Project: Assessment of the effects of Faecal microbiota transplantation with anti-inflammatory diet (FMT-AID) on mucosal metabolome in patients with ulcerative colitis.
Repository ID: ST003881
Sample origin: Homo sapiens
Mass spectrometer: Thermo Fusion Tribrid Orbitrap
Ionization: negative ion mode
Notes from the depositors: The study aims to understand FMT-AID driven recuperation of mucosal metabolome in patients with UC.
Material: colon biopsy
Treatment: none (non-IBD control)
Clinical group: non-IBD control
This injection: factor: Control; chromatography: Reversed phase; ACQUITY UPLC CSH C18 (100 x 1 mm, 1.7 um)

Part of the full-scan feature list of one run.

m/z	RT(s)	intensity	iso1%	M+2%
213.1245	144	2.2e4	-	-
424.1365	146	4.1e4	-	-
88.9879	148	7.4e4	-	-
230.1147	148	1.5e4	-	-
523.0532	148	1.4e4	-	-
491.1938	148	1.3e4	-	-
365.1027	148	9.7e3	-	-
327.9970	148	9.5e3	-	-
189.0404	150	1.2e5	10	-
88.0402	150	1.1e5	-	-
361.0891	150	9.8e4	16	-
198.0384	150	6.8e4	-	-
309.1093	150	4.9e4	-	-
360.0991	150	4.4e4	-	-
173.5394	150	3.2e4	-	-
289.0569	150	2.2e4	-	-
260.0089	150	2.0e4	-	-
289.1216	150	1.8e4	-	-
243.1037	150	1.6e4	-	-
347.1098	150	1.5e4	-	-
349.0891	150	1.5e4	-	-
374.1570	150	1.3e4	-	-
118.9984	150	1.2e4	-	-
114.9897	150	8.8e3	-	-
289.0775	152	3.5e4	-	-
243.0698	152	2.7e4	-	-
289.0603	152	2.3e4	-	-
299.1349	152	1.7e4	-	-
307.0553	152	1.7e4	-	-
243.0540	152	1.6e4	-	-
458.1184	152	1.2e4	-	-
407.1081	152	1.2e4	-	-
306.0680	152	1.1e4	-	-
131.0906	152	9.4e3	-	-
319.0784	153	1.2e5	12	-
357.0553	153	9.6e4	12	-
290.0652	153	3.7e4	-	-
244.0595	153	3.6e4	-	-
200.0564	153	3.4e4	-	-
269.0589	153	2.0e4	-	-
